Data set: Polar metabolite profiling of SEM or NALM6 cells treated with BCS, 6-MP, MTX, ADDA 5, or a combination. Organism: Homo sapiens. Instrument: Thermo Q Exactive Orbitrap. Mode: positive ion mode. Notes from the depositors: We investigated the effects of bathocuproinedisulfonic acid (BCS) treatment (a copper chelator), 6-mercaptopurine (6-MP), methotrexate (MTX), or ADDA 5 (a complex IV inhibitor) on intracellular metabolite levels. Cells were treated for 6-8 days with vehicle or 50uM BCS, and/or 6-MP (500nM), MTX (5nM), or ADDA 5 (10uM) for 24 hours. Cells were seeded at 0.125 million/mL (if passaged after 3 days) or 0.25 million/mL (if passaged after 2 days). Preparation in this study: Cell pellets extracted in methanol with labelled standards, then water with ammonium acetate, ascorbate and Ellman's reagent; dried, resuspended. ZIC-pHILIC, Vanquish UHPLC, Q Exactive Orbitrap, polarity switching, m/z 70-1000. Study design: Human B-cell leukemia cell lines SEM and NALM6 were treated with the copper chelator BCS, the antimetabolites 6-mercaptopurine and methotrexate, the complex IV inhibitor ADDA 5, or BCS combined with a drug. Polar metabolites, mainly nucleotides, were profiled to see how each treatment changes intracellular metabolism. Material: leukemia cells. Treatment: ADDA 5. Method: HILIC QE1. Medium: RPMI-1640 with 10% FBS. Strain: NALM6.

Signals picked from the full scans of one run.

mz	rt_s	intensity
173.055	302	6.1e5
217.082	302	5.9e5
131.081	302	3.5e5
366.075	302	2.0e5
273.107	302	1.7e5
239.148	302	1.7e5
117.066	302	1.6e5
234.076	302	1.5e5
210.123	302	1.3e5
282.115	302	1.2e5
292.113	302	1.2e5
150.026	302	9.7e4
719.576	302	8.6e4
836.914	304	5.2e5
428.384	304	2.1e5
198.104	304	2.0e5
124.039	304	1.6e5
154.061	304	1.6e5
154.072	304	1.4e5
852.888	304	1.3e5
227.183	304	1.3e5
332.331	304	1.1e5
796.619	304	9.9e4
354.152	304	9.1e4
230.102	304	8.9e4
270.060	304	8.6e4
298.127	304	7.8e4
312.126	306	1.2e5
212.164	306	1.1e5
302.243	306	1.1e5
343.147	306	1.0e5
159.149	306	9.8e4
195.037	306	8.7e4
354.336	306	8.0e4
146.060	307	1.7e5
216.097	307	1.4e5
272.075	307	1.4e5
237.086	307	8.4e4
288.071	307	7.8e4
123.079	309	7.6e5
